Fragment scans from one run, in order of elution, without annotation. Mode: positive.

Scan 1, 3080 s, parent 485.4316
{"mz_values": [429.157, 401.797, 398.212, 375.811, 374.075, 372.935, 358.244, 357.797, 356.819, 302.364, 211.153, 202.138, 171.211, 110.869, 102.082, 88.879, 88.056, 58.951], "intensity_values": [8, 35, 9, 7, 8, 9, 6, 23, 14, 5, 5, 21, 6, 5, 100, 10, 9, 19]}

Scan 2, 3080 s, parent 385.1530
{"mz_values": [358.902, 301.112, 298.973, 297.040, 241.025, 240.019, 239.096, 228.866, 227.045, 226.126, 225.119, 223.069, 221.025, 167.071, 150.928, 149.888, 148.956, 72.903], "intensity_values": [38, 37, 16, 19, 41, 9, 17, 11, 100, 21, 68, 43, 30, 20, 15, 13, 30, 29]}

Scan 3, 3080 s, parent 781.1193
{"mz_values": [727.014, 722.509, 598.585, 584.012, 556.895, 552.263, 551.943, 551.632, 551.054, 525.039, 509.999, 481.952, 467.853, 425.778, 398.149, 184.048, 146.816, 102.021], "intensity_values": [21, 19, 73, 68, 25, 53, 100, 18, 45, 54, 35, 20, 23, 37, 18, 94, 20, 49]}

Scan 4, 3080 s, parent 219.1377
{"mz_values": [175.996, 173.952, 160.001, 156.083, 155.065, 147.169, 130.010, 129.114, 128.114, 112.069, 111.013, 102.013, 100.939, 100.136, 89.032, 84.014, 83.035, 54.907], "intensity_values": [8, 15, 6, 51, 13, 5, 9, 7, 6, 20, 22, 6, 15, 100, 7, 13, 17, 6]}

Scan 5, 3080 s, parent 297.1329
{"mz_values": [283.016, 280.954, 228.988, 226.988, 226.105, 225.056, 181.078, 97.086, 92.974, 91.110, 83.048, 81.040, 75.039, 73.035, 71.084, 69.055, 56.966, 54.902], "intensity_values": [17, 8, 16, 100, 20, 40, 5, 9, 8, 26, 7, 15, 6, 23, 7, 9, 16, 18]}

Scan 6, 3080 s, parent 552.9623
{"mz_values": [510.941, 468.805, 426.871, 384.656, 383.651, 356.772, 296.165, 241.002, 239.099, 227.041, 224.033, 223.086, 222.165, 221.137], "intensity_values": [16, 45, 70, 100, 3, 27, 2, 2, 5, 2, 3, 3, 2, 3]}

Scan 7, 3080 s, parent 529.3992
{"mz_values": [511.796, 511.488, 511.183, 411.081, 184.058, 123.067, 104.082, 103.051, 102.095, 89.074, 88.077], "intensity_values": [2, 4, 2, 2, 43, 4, 36, 23, 100, 2, 4]}

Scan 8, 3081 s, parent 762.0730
{"mz_values": [476.311, 429.753, 417.229, 416.101, 412.853, 373.127, 361.299, 356.898, 355.090, 303.038, 300.937, 300.035, 299.009, 184.097, 103.042, 102.092, 99.981, 87.865], "intensity_values": [16, 10, 10, 12, 12, 12, 10, 12, 10, 13, 32, 22, 24, 47, 19, 100, 9, 9]}

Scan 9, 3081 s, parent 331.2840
{"mz_values": [313.276, 271.114, 242.029, 228.876, 177.030, 161.157, 148.980, 133.107, 117.055, 109.018, 107.993, 99.001, 90.981, 81.013, 72.982, 71.061, 57.007, 55.039], "intensity_values": [20, 26, 11, 14, 8, 9, 8, 8, 11, 11, 11, 100, 10, 8, 9, 16, 22, 8]}

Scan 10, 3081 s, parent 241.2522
{"mz_values": [223.055, 213.231, 212.815, 185.096, 159.015, 141.034, 111.062, 109.042, 105.016, 102.076, 97.025, 95.051, 83.071, 80.950, 71.060, 69.052, 56.979, 54.931], "intensity_values": [98, 33, 27, 80, 26, 26, 48, 38, 50, 100, 50, 79, 70, 44, 37, 63, 72, 78]}

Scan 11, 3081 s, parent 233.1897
{"mz_values": [215.094, 205.035, 191.042, 186.989, 178.142, 175.219, 149.151, 130.992, 106.928, 104.976, 95.105, 93.076, 83.024, 81.021, 69.074, 58.938, 56.897, 54.936], "intensity_values": [20, 30, 19, 30, 20, 20, 28, 19, 26, 35, 22, 22, 17, 24, 35, 31, 100, 19]}

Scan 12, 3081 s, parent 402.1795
{"mz_values": [363.078, 344.978, 302.200, 298.053, 297.147, 284.808, 241.202, 240.214, 228.027, 226.945, 226.012, 225.098, 224.106, 223.177, 149.129, 123.079, 71.095, 56.997], "intensity_values": [30, 29, 74, 79, 51, 26, 52, 27, 28, 100, 72, 38, 32, 33, 60, 31, 43, 44]}

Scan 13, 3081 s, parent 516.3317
{"mz_values": [499.425, 475.308, 444.891, 356.212, 355.297, 351.247, 299.076, 284.907, 239.144, 224.989, 221.039, 202.210, 120.907, 103.124, 90.047, 89.073, 88.069, 72.933], "intensity_values": [19, 18, 14, 21, 18, 14, 14, 17, 77, 100, 49, 15, 18, 39, 14, 15, 21, 35]}

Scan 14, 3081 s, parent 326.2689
{"mz_values": [284.095, 242.037, 228.040, 226.083, 223.952, 183.087, 175.062, 164.153, 121.034, 117.122, 94.977, 88.960, 86.036, 84.120, 82.949, 70.940, 58.974, 56.933], "intensity_values": [9, 100, 3, 3, 4, 10, 4, 3, 6, 5, 3, 6, 3, 3, 3, 7, 30, 9]}

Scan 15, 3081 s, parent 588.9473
{"mz_values": [547.787, 498.848, 468.132, 465.952, 456.776, 455.768, 441.790, 441.087, 440.719, 415.053, 400.454, 399.770, 399.012, 373.458, 373.073, 371.872, 357.669, 356.796], "intensity_values": [9, 14, 9, 12, 20, 8, 51, 16, 20, 15, 7, 54, 16, 9, 11, 13, 100, 35]}

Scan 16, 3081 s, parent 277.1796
{"mz_values": [236.081, 222.185, 218.230, 217.864, 203.182, 176.065, 171.966, 160.135, 147.966, 133.068, 132.175, 123.123, 98.917, 95.132, 80.997, 56.945, 55.916, 55.001], "intensity_values": [100, 66, 51, 27, 26, 38, 32, 45, 33, 33, 31, 45, 40, 32, 31, 75, 27, 34]}

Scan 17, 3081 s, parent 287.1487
{"mz_values": [271.011, 268.979, 199.235, 162.888, 160.887, 147.036, 135.059, 121.062, 111.084, 109.113, 99.015, 97.105, 80.981, 72.898, 71.027, 69.079, 62.929, 57.050], "intensity_values": [19, 15, 9, 9, 9, 7, 12, 7, 27, 8, 100, 12, 18, 14, 9, 34, 9, 22]}

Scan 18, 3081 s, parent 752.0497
{"mz_values": [734.270, 692.046, 679.693, 663.661, 632.155, 631.043, 622.856, 611.434, 604.354, 398.800, 394.473, 365.362, 210.810, 150.984, 103.123, 89.094, 88.046, 84.075], "intensity_values": [5, 13, 5, 6, 6, 11, 8, 5, 7, 5, 4, 4, 5, 4, 7, 12, 100, 5]}

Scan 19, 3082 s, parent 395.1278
{"mz_values": [359.120, 351.116, 334.915, 318.143, 317.253, 301.013, 284.698, 225.091, 196.988, 185.160, 148.979, 137.095, 123.001, 121.138, 98.996, 96.880, 87.000, 71.007], "intensity_values": [16, 10, 11, 10, 28, 100, 11, 63, 47, 12, 12, 10, 13, 83, 11, 17, 11, 13]}

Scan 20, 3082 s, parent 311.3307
{"mz_values": [239.011, 227.181, 225.037, 221.028, 209.042, 137.096, 97.118, 91.038, 85.107, 83.086, 73.017, 71.041, 69.054, 58.926, 56.920], "intensity_values": [100, 9, 45, 87, 2, 2, 4, 20, 3, 3, 23, 4, 6, 2, 11]}

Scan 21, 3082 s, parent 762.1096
{"mz_values": [746.882, 719.143, 623.566, 570.540, 549.080, 512.180, 503.693, 480.716, 471.183, 397.905, 321.278, 287.237, 264.112, 216.133, 185.173, 89.112, 88.108, 85.068], "intensity_values": [15, 11, 54, 14, 11, 12, 12, 18, 12, 13, 11, 11, 11, 10, 11, 13, 100, 12]}

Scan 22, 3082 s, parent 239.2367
{"mz_values": [221.156, 210.826, 193.125, 165.035, 163.006, 133.081, 125.032, 123.158, 109.133, 105.017, 97.006, 95.031, 91.038, 89.062, 83.039, 73.025, 59.083, 57.028], "intensity_values": [100, 8, 8, 12, 7, 8, 7, 17, 6, 26, 10, 11, 54, 22, 7, 41, 6, 21]}

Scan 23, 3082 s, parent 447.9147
{"mz_values": [431.010, 395.964, 363.714, 362.161, 361.726, 360.342, 359.946, 328.222, 320.956, 318.699, 210.891, 208.915, 167.068, 148.962, 102.042, 99.037, 91.117, 73.007], "intensity_values": [16, 9, 9, 22, 43, 10, 25, 9, 30, 13, 22, 57, 14, 23, 17, 100, 22, 15]}

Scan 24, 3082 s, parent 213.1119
{"mz_values": [184.995, 171.108, 157.067, 152.997, 142.984, 141.090, 126.047, 124.891, 121.119, 111.104, 108.983, 99.016, 93.034, 83.043, 81.055, 69.095, 67.058, 56.910], "intensity_values": [18, 26, 32, 18, 20, 44, 42, 17, 19, 24, 18, 66, 20, 31, 34, 100, 24, 69]}

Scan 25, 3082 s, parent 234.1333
{"mz_values": [217.072, 199.148, 192.062, 187.970, 177.965, 173.059, 155.043, 148.109, 147.089, 128.987, 105.055, 101.046, 99.002, 93.056, 88.989, 83.073, 56.965, 54.932], "intensity_values": [85, 19, 8, 7, 7, 100, 88, 5, 12, 7, 8, 12, 7, 7, 8, 23, 16, 17]}

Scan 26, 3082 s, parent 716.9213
{"mz_values": [606.942, 579.970, 565.061, 543.866, 522.827, 515.724, 511.945, 484.692, 483.870, 469.811, 442.843, 427.819, 400.947, 399.941, 397.838, 385.752, 384.764, 357.837], "intensity_values": [60, 68, 32, 47, 93, 25, 90, 39, 41, 100, 51, 76, 22, 24, 23, 79, 45, 32]}

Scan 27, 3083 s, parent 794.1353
{"mz_values": [730.857, 694.641, 671.109, 583.008, 582.091, 549.945, 523.188, 509.806, 495.831, 480.829, 438.804, 424.159, 396.907, 284.158, 184.068, 181.823, 120.983, 102.090], "intensity_values": [8, 6, 6, 5, 7, 12, 12, 7, 6, 6, 5, 5, 7, 6, 5, 11, 7, 100]}

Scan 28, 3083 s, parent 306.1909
{"mz_values": [278.243, 271.214, 270.263, 250.170, 244.940, 219.925, 206.104, 148.880, 144.944, 137.104, 127.153, 114.040, 112.920, 98.980, 88.050, 81.024, 72.958, 54.926], "intensity_values": [4, 3, 4, 3, 3, 6, 3, 5, 2, 3, 3, 5, 3, 100, 33, 3, 5, 6]}

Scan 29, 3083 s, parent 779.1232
{"mz_values": [719.015, 613.823, 595.037, 582.011, 567.267, 550.070, 545.795, 517.854, 513.867, 512.971, 498.739, 483.040, 474.668, 471.777, 470.853, 429.844, 428.007, 102.077], "intensity_values": [59, 23, 43, 83, 30, 32, 42, 24, 84, 26, 29, 23, 27, 24, 25, 48, 25, 100]}

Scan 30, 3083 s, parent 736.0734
{"mz_values": [617.912, 611.907, 582.916, 567.833, 550.970, 523.836, 509.287, 508.937, 481.845, 466.763, 439.807, 424.914, 382.920, 184.175, 103.097, 102.108, 88.038, 74.055], "intensity_values": [8, 7, 5, 6, 18, 9, 6, 21, 6, 21, 7, 13, 10, 6, 9, 100, 12, 15]}

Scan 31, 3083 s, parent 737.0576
{"mz_values": [710.681, 659.827, 585.955, 558.987, 554.064, 553.742, 552.718, 526.902, 511.881, 497.736, 470.046, 442.868, 441.829, 427.845, 426.815, 385.117, 174.839, 88.021], "intensity_values": [30, 26, 26, 22, 87, 87, 32, 38, 100, 21, 23, 33, 33, 31, 31, 32, 21, 74]}

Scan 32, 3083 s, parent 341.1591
{"mz_values": [326.063, 325.759, 300.266, 286.243, 279.144, 206.108, 100.135, 99.082, 92.042, 91.044, 86.988, 84.988, 81.103, 74.052, 73.031, 71.089, 56.983, 54.937], "intensity_values": [24, 20, 14, 9, 9, 11, 29, 67, 40, 100, 13, 29, 11, 34, 98, 17, 37, 13]}

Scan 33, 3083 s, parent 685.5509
{"mz_values": [570.569, 475.987, 430.128, 428.996, 422.459, 419.831, 359.937, 359.103, 355.990, 354.947, 341.100, 300.319, 239.940, 239.086, 227.019, 224.950, 91.043, 72.928], "intensity_values": [100, 10, 16, 13, 6, 7, 24, 27, 28, 13, 6, 6, 7, 8, 7, 15, 9, 17]}

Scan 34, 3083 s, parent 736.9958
{"mz_values": [677.358, 658.798, 619.728, 584.837, 552.930, 525.899, 525.202, 510.958, 484.776, 468.848, 441.935, 426.953, 384.713, 356.852, 102.923, 102.137, 88.048, 73.969], "intensity_values": [5, 8, 5, 15, 68, 26, 7, 41, 7, 28, 13, 40, 24, 13, 7, 100, 18, 5]}

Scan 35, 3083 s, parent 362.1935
{"mz_values": [343.838, 334.161, 327.363, 320.186, 306.044, 297.884, 277.818, 273.122, 249.845, 239.021, 200.892, 195.092, 185.217, 122.951, 114.872, 88.048, 71.062, 66.908], "intensity_values": [17, 21, 23, 57, 20, 17, 18, 16, 20, 15, 21, 19, 28, 19, 18, 100, 18, 15]}

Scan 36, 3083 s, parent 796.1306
{"mz_values": [590.066, 585.879, 554.009, 552.995, 526.937, 516.716, 511.940, 483.827, 468.751, 183.946, 177.006, 103.092, 102.109], "intensity_values": [2, 11, 14, 2, 9, 3, 4, 2, 3, 3, 2, 15, 100]}

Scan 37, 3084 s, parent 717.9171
{"mz_values": [608.063, 565.852, 544.887, 537.913, 523.870, 523.462, 516.840, 512.851, 498.995, 495.841, 485.768, 484.841, 471.015, 470.667, 428.820, 400.772, 386.896, 356.745], "intensity_values": [35, 57, 30, 24, 55, 33, 49, 100, 22, 66, 42, 31, 45, 29, 73, 41, 38, 33]}

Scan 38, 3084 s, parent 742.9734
{"mz_values": [620.153, 619.724, 538.258, 537.844, 525.018, 510.973, 509.822, 495.834, 468.895, 468.526, 467.872, 454.163, 453.784, 426.670, 412.016, 411.677, 399.922, 383.758], "intensity_values": [77, 44, 17, 82, 24, 100, 17, 48, 19, 25, 19, 18, 26, 22, 16, 31, 15, 19]}

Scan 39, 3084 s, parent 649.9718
{"mz_values": [601.379, 581.933, 572.321, 558.360, 550.112, 539.903, 523.143, 522.730, 508.048, 480.998, 465.874, 461.970, 455.890, 441.846, 439.950, 396.942, 381.674, 353.896], "intensity_values": [15, 27, 13, 16, 98, 14, 27, 39, 49, 30, 100, 30, 15, 14, 20, 29, 25, 27]}

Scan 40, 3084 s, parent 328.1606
{"mz_values": [310.193, 300.301, 251.981, 243.973, 239.134, 233.982, 233.196, 232.864, 227.131, 225.079, 221.097, 192.906, 154.096, 111.123, 102.138, 99.030, 73.042, 56.955], "intensity_values": [9, 4, 6, 12, 94, 11, 5, 4, 12, 34, 100, 4, 7, 4, 6, 17, 4, 6]}

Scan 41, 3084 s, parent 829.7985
{"mz_values": [811.792, 606.385, 571.188, 570.512, 524.523, 523.746, 523.406, 497.941, 440.508, 428.921, 340.790, 299.146, 184.088, 122.967, 120.980, 95.091, 83.010, 71.035], "intensity_values": [4, 3, 6, 100, 6, 13, 29, 3, 3, 3, 3, 9, 27, 3, 3, 7, 3, 3]}

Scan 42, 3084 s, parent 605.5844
{"mz_values": [587.679, 570.493, 429.815, 415.728, 346.357, 299.311, 225.229, 149.139, 137.023, 135.078, 111.129, 109.115, 97.049, 94.997, 85.109, 81.069, 71.082, 69.059], "intensity_values": [8, 59, 13, 8, 84, 100, 9, 11, 18, 14, 19, 7, 17, 33, 9, 20, 12, 14]}

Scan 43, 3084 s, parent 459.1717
{"mz_values": [300.035, 299.228, 298.907, 296.069, 240.152, 239.152, 226.987, 226.043, 225.084, 224.772, 222.150, 221.741, 221.030, 168.073, 167.078, 149.975, 148.993, 72.967], "intensity_values": [98, 53, 83, 47, 68, 80, 37, 79, 95, 45, 51, 41, 77, 42, 84, 58, 100, 44]}

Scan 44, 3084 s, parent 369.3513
{"mz_values": [357.696, 355.042, 301.113, 284.999, 268.931, 169.077, 166.945, 150.949, 149.013, 146.981, 129.041, 110.994, 101.067, 91.042, 83.018, 73.031, 71.052, 56.995], "intensity_values": [32, 16, 15, 54, 7, 6, 11, 6, 14, 41, 100, 73, 41, 31, 7, 27, 22, 17]}

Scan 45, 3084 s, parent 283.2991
{"mz_values": [142.041, 88.063, 55.015], "intensity_values": [100, 38, 11]}

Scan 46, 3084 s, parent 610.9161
{"mz_values": [542.822, 515.001, 510.953, 468.850, 441.693, 427.272, 426.732, 421.000, 420.136, 356.067, 355.280, 354.941, 300.215, 284.895, 240.005, 238.967, 221.107, 73.043], "intensity_values": [9, 18, 21, 15, 12, 13, 12, 15, 9, 100, 33, 59, 10, 19, 9, 17, 10, 17]}

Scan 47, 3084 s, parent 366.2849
{"mz_values": [349.214, 310.081, 249.236, 246.048, 157.019, 117.140, 114.984, 102.010, 101.130, 99.129, 97.066, 94.987, 88.058, 83.968, 83.051, 74.007, 71.004, 58.921], "intensity_values": [16, 14, 13, 15, 39, 20, 15, 37, 81, 19, 28, 25, 100, 15, 25, 17, 14, 88]}

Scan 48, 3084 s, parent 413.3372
{"mz_values": [395.225, 394.859, 357.796, 355.993, 352.971, 269.212, 239.984, 202.044, 185.056, 129.053, 123.031, 115.077, 110.966, 102.024, 88.123, 83.067, 74.054, 70.987], "intensity_values": [6, 6, 17, 15, 6, 8, 8, 6, 5, 33, 15, 12, 16, 100, 7, 8, 12, 32]}

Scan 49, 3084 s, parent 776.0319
{"mz_values": [715.960, 606.037, 591.919, 578.941, 564.897, 552.929, 542.963, 526.861, 514.848, 510.972, 483.726, 468.844, 441.870, 426.741, 400.817, 399.776, 384.748, 356.946], "intensity_values": [54, 35, 27, 47, 15, 15, 55, 14, 56, 100, 16, 45, 19, 49, 23, 17, 34, 15]}

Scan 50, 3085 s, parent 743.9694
{"mz_values": [701.841, 620.896, 578.827, 538.909, 525.940, 511.793, 510.654, 496.841, 483.902, 469.886, 455.158, 454.690, 427.830, 427.425, 426.755, 412.871, 400.664, 384.814], "intensity_values": [7, 87, 15, 100, 22, 74, 8, 68, 16, 43, 11, 24, 22, 8, 10, 50, 10, 15]}

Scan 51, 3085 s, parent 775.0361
{"mz_values": [715.002, 605.058, 590.897, 577.871, 563.850, 551.924, 541.919, 525.885, 514.010, 510.141, 509.799, 482.663, 467.743, 440.866, 425.734, 315.328, 314.254, 184.085], "intensity_values": [99, 53, 37, 42, 25, 24, 43, 27, 69, 28, 62, 21, 51, 28, 71, 100, 40, 21]}

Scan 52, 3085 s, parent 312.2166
{"mz_values": [277.082, 267.226, 249.156, 240.109, 239.096, 226.045, 224.899, 222.118, 221.088, 193.070, 165.149, 153.088, 151.149, 149.057, 147.071, 91.009, 72.980, 56.926], "intensity_values": [11, 27, 54, 100, 24, 41, 17, 89, 46, 15, 15, 11, 12, 19, 15, 16, 22, 65]}

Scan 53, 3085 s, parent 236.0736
{"mz_values": [218.977, 218.169, 180.114, 179.116, 175.198, 160.897, 140.941, 131.148, 118.973, 107.038, 104.896, 95.049, 70.931, 58.021, 56.989, 55.982, 54.907, 44.962], "intensity_values": [100, 13, 77, 19, 7, 6, 45, 8, 6, 10, 8, 44, 6, 33, 84, 9, 8, 5]}

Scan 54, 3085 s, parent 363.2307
{"mz_values": [251.235, 250.905, 149.036, 142.983, 102.094, 95.061, 88.114, 56.976], "intensity_values": [2, 3, 54, 2, 100, 3, 2, 21]}

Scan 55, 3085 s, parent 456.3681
{"mz_values": [428.316, 400.755, 387.040, 358.879, 356.703, 267.915, 130.925, 124.048, 102.127, 88.037, 73.898, 70.975, 58.967, 56.989], "intensity_values": [3, 3, 2, 5, 6, 3, 2, 3, 100, 11, 7, 4, 3, 3]}

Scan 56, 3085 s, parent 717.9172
{"mz_values": [609.126, 567.030, 525.941, 524.796, 523.627, 514.089, 513.700, 512.967, 496.862, 495.953, 487.024, 485.015, 483.751, 480.766, 471.903, 401.916, 387.868, 184.087], "intensity_values": [71, 72, 36, 73, 47, 39, 61, 62, 77, 32, 39, 45, 35, 54, 99, 76, 100, 89]}

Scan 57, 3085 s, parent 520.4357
{"mz_values": [502.925, 502.182, 493.421, 299.821, 299.028, 282.211, 264.158, 250.207, 220.905, 184.077, 104.008, 102.131, 88.943, 88.039, 86.028], "intensity_values": [3, 5, 7, 2, 4, 2, 6, 2, 3, 40, 15, 100, 2, 9, 2]}

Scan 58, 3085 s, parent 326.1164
{"mz_values": [309.272, 298.291, 283.857, 273.240, 241.998, 223.899, 183.056, 142.074, 120.951, 117.085, 102.052, 100.953, 89.041, 88.108, 84.956, 83.119, 58.957, 56.951], "intensity_values": [4, 3, 3, 3, 100, 3, 9, 3, 14, 6, 4, 4, 4, 7, 3, 3, 40, 10]}

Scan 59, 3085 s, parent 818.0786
{"mz_values": [799.765, 671.134, 564.098, 557.875, 553.106, 552.778, 550.211, 538.861, 527.043, 523.976, 495.867, 471.740, 468.918, 426.887, 384.711, 356.689, 185.123, 184.002], "intensity_values": [16, 11, 12, 13, 32, 39, 11, 20, 22, 11, 27, 10, 25, 18, 47, 37, 18, 100]}

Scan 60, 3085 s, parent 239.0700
{"mz_values": [221.077, 193.053, 183.096, 162.942, 137.066, 132.996, 123.068, 109.034, 105.001, 102.064, 95.052, 91.053, 88.984, 80.993, 72.985, 69.080, 56.944, 44.906], "intensity_values": [100, 8, 10, 12, 8, 8, 17, 13, 35, 99, 21, 67, 32, 12, 60, 8, 39, 40]}

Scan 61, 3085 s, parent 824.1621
{"mz_values": [815.122, 689.806, 650.765, 584.843, 553.197, 552.832, 525.788, 511.288, 510.799, 485.424, 484.058, 477.186, 466.869, 441.726, 426.665, 384.765, 356.769, 108.941], "intensity_values": [15, 23, 15, 57, 100, 97, 47, 18, 44, 25, 14, 32, 14, 25, 22, 20, 16, 18]}

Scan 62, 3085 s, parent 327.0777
{"mz_values": [285.922, 251.983, 243.923, 239.047, 238.237, 233.919, 227.208, 225.063, 221.078, 153.035, 136.915, 111.088, 102.062, 99.004, 91.060, 83.014, 72.922, 56.981], "intensity_values": [3, 3, 3, 100, 4, 3, 5, 39, 88, 5, 3, 3, 6, 20, 7, 3, 9, 7]}

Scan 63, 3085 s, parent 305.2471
{"mz_values": [262.171, 215.967, 215.049, 212.122, 199.188, 163.081, 155.038, 142.978, 136.175, 113.037, 111.017, 102.007, 99.033, 81.098, 71.073, 69.000, 56.931, 54.950], "intensity_values": [3, 3, 6, 4, 3, 3, 3, 6, 3, 12, 100, 3, 12, 5, 6, 49, 4, 7]}

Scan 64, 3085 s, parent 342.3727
{"mz_values": [325.784, 324.265, 282.031, 280.083, 278.941, 232.243, 225.918, 114.028, 100.057, 99.046, 91.053, 88.086, 85.065, 83.093, 72.958, 71.054, 69.069, 56.993], "intensity_values": [17, 10, 12, 13, 17, 10, 13, 11, 29, 88, 23, 14, 24, 11, 38, 43, 11, 100]}

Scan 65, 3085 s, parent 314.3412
{"mz_values": [226.131, 225.765, 225.153, 153.008, 149.980, 149.033, 99.103, 92.038, 91.066, 88.106, 81.087, 78.960, 70.998, 58.002, 56.971, 54.922], "intensity_values": [6, 3, 100, 4, 29, 43, 9, 62, 98, 2, 51, 3, 2, 2, 9, 76]}

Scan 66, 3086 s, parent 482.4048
{"mz_values": [465.308, 426.817, 398.775, 371.078, 354.688, 342.294, 284.169, 283.205, 211.965, 183.960, 176.994, 142.068, 133.067, 102.142, 100.920, 99.987, 89.009, 85.103], "intensity_values": [28, 34, 32, 20, 25, 19, 18, 62, 19, 23, 38, 18, 100, 36, 20, 17, 54, 34]}

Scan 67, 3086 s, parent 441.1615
{"mz_values": [423.315, 398.915, 398.392, 381.333, 371.113, 357.103, 356.671, 352.163, 253.014, 181.193, 159.064, 127.048, 121.073, 117.019, 111.044, 102.127, 99.011, 88.082], "intensity_values": [2, 7, 2, 4, 3, 3, 22, 44, 2, 3, 4, 3, 3, 2, 2, 15, 100, 4]}

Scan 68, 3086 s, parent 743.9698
{"mz_values": [703.017, 621.809, 603.460, 579.792, 539.887, 526.905, 512.830, 511.934, 497.827, 496.843, 470.937, 469.791, 455.654, 455.104, 442.850, 428.674, 412.663, 184.112], "intensity_values": [10, 100, 11, 13, 53, 18, 55, 17, 30, 12, 12, 9, 10, 13, 21, 13, 18, 48]}

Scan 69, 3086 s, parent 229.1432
{"mz_values": [183.051, 173.023, 151.050, 123.114, 121.148, 115.134, 114.114, 109.116, 107.970, 105.116, 100.048, 97.060, 95.002, 88.020, 83.052, 69.041, 56.977, 54.921], "intensity_values": [3, 3, 8, 4, 3, 9, 12, 4, 5, 4, 100, 5, 6, 7, 4, 19, 8, 11]}

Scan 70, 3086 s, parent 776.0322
{"mz_values": [718.105, 608.018, 593.964, 581.014, 554.957, 549.210, 544.916, 516.836, 513.072, 485.907, 471.118, 470.777, 469.859, 428.782, 401.749, 386.688, 358.788, 102.041], "intensity_values": [59, 40, 33, 88, 28, 28, 44, 73, 100, 59, 47, 48, 33, 56, 48, 41, 26, 75]}

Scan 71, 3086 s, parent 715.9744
{"mz_values": [605.917, 578.973, 564.800, 563.984, 542.949, 521.921, 514.795, 510.921, 483.777, 468.942, 441.805, 440.833, 426.819, 425.785, 400.868, 399.753, 398.708, 384.707], "intensity_values": [38, 53, 18, 24, 33, 19, 35, 100, 45, 66, 29, 13, 85, 12, 17, 24, 11, 77]}

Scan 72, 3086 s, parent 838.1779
{"mz_values": [779.743, 777.622, 714.064, 607.337, 584.992, 571.355, 552.981, 525.705, 510.881, 483.782, 468.996, 441.929, 440.426, 429.802, 399.262, 383.740, 184.092, 102.135], "intensity_values": [10, 8, 5, 9, 17, 5, 33, 12, 10, 6, 15, 6, 6, 5, 6, 5, 20, 100]}

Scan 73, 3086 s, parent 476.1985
{"mz_values": [372.088, 302.013, 300.996, 298.088, 296.177, 241.019, 240.145, 239.052, 226.975, 226.040, 225.057, 223.097, 222.049, 221.043, 167.057, 149.047, 141.993, 88.109], "intensity_values": [55, 63, 54, 61, 61, 56, 47, 41, 60, 34, 39, 28, 32, 33, 48, 75, 94, 100]}

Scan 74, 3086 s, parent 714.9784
{"mz_values": [605.010, 590.911, 577.953, 542.117, 541.813, 540.734, 520.766, 513.904, 510.045, 482.890, 467.838, 439.673, 425.954, 424.958, 383.764, 382.715, 355.863, 121.144], "intensity_values": [38, 18, 40, 24, 26, 14, 34, 54, 100, 34, 67, 17, 80, 21, 87, 25, 25, 15]}

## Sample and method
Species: Homo sapiens
Instrument: Orbitrap Eclipse
Study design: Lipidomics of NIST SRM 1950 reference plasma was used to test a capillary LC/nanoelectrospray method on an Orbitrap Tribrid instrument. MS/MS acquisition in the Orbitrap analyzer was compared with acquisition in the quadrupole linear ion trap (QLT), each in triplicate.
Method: MS/MS in quadrupole linear ion trap
Material: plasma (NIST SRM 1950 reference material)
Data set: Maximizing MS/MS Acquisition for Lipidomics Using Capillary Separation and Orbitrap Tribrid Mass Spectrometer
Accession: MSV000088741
